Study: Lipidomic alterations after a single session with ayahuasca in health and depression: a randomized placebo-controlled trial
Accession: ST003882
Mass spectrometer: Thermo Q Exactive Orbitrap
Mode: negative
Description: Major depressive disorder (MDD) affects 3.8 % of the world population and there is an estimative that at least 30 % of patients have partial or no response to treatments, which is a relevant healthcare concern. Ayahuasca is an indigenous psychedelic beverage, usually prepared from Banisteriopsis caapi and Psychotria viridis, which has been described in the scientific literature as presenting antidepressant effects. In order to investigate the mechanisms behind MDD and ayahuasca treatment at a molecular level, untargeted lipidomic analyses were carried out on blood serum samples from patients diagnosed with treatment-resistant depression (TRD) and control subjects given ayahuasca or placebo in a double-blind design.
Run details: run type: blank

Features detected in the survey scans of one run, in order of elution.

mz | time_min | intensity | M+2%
277.1084 | 1.04 | 2.1e5 | -
291.0077 | 1.04 | 1.9e5 | -
393.1712 | 1.04 | 8.8e4 | -
276.9685 | 1.04 | 7.7e4 | -
357.1554 | 1.04 | 7.0e4 | -
298.2470 | 1.04 | 6.8e4 | -
396.1460 | 1.04 | 6.7e4 | -
303.1450 | 1.04 | 6.6e4 | -
514.3242 | 1.05 | 1.9e5 | -
297.1344 | 1.05 | 1.3e5 | -
301.1447 | 1.05 | 1.2e5 | -
140.9731 | 1.07 | 2.1e5 | -
463.3030 | 1.07 | 1.7e5 | -
480.1876 | 1.07 | 1.7e5 | -
312.1721 | 1.07 | 1.7e5 | -
352.9288 | 1.07 | 1.1e5 | -
463.1976 | 1.07 | 1.1e5 | -
392.8506 | 1.07 | 6.3e4 | -
116.9286 | 1.07 | 6.2e4 | -
182.0458 | 1.07 | 6.1e4 | -
283.0287 | 1.08 | 3.6e5 | -
453.1685 | 1.08 | 3.4e5 | 35
197.9631 | 1.08 | 2.9e5 | -
220.9960 | 1.08 | 2.8e5 | -
203.0231 | 1.08 | 2.6e5 | -
236.9923 | 1.08 | 2.4e5 | -
192.9586 | 1.08 | 1.9e5 | -
463.0123 | 1.08 | 1.4e5 | -
284.9906 | 1.08 | 1.3e5 | -
431.2284 | 1.08 | 9.0e4 | -
487.3058 | 1.08 | 8.4e4 | -
327.0004 | 1.08 | 8.0e4 | -
389.1817 | 1.08 | 7.4e4 | -
174.9925 | 1.08 | 6.5e4 | -
474.8538 | 1.09 | 2.5e5 | -
146.9711 | 1.09 | 1.4e5 | -
371.1703 | 1.09 | 6.5e4 | -
366.9934 | 1.10 | 8.2e4 | -
165.0408 | 1.10 | 7.1e4 | -
123.0564 | 1.10 | 6.1e4 | -
796.3557 | 1.12 | 2.4e5 | -
346.2096 | 1.12 | 1.4e5 | -
467.3128 | 1.12 | 1.2e5 | -
436.8581 | 1.12 | 6.6e4 | -
769.3362 | 1.13 | 2.1e5 | 48
519.2234 | 1.15 | 2.4e5 | -
146.9598 | 1.15 | 1.3e5 | -
470.2800 | 1.15 | 8.4e4 | -
141.0293 | 1.15 | 6.7e4 | -
130.0873 | 1.17 | 1.0e5 | -
275.9713 | 1.17 | 9.2e4 | -
452.0722 | 1.17 | 8.9e4 | -
415.2334 | 1.17 | 7.0e4 | -
146.9718 | 1.18 | 1.4e5 | -
487.3138 | 1.18 | 1.3e5 | -
490.2885 | 1.18 | 1.2e5 | -
139.0232 | 1.18 | 8.4e4 | -
835.3916 | 1.19 | 1.6e5 | -
410.1620 | 1.19 | 1.0e5 | -
191.0562 | 1.19 | 6.4e4 | -
147.9702 | 1.19 | 6.2e4 | -
219.1059 | 1.20 | 3.7e5 | -
179.0713 | 1.20 | 6.6e4 | -
316.9244 | 1.21 | 1.5e5 | -
172.9656 | 1.21 | 8.9e4 | -
407.1872 | 1.21 | 7.7e4 | -
229.1080 | 1.21 | 7.7e4 | -
301.1292 | 1.21 | 7.2e4 | -
163.0765 | 1.23 | 6.8e4 | -
202.0264 | 1.23 | 6.0e4 | -
445.1869 | 1.24 | 3.6e5 | -
125.9000 | 1.24 | 1.4e5 | -
722.3188 | 1.25 | 3.2e5 | -
144.0277 | 1.25 | 2.2e5 | -
695.2990 | 1.25 | 1.7e5 | -
477.2493 | 1.25 | 1.2e5 | -
259.1188 | 1.25 | 8.8e4 | -
255.1239 | 1.25 | 7.3e4 | -
127.8973 | 1.25 | 6.4e4 | -
212.8348 | 1.26 | 6.8e4 | -
249.1496 | 1.26 | 6.2e4 | -
193.0869 | 1.28 | 6.1e4 | -
140.9732 | 1.29 | 1.9e5 | -
146.9598 | 1.29 | 1.3e5 | -
172.9501 | 1.29 | 9.9e4 | -
301.1658 | 1.29 | 7.7e4 | -
257.1032 | 1.29 | 6.7e4 | -
225.1131 | 1.29 | 6.3e4 | -
125.9001 | 1.30 | 1.2e5 | -
345.1555 | 1.30 | 7.6e4 | -
147.0132 | 1.30 | 6.6e4 | -
357.9746 | 1.31 | 6.6e4 | -
436.8580 | 1.32 | 7.8e4 | -
396.1461 | 1.32 | 6.3e4 | -
631.3926 | 1.34 | 1.1e5 | -
141.0626 | 1.35 | 1.8e5 | -
172.9501 | 1.35 | 9.1e4 | -
141.0113 | 1.36 | 3.7e5 | -
283.1916 | 1.36 | 6.9e4 | -
761.3545 | 1.37 | 1.3e5 | -
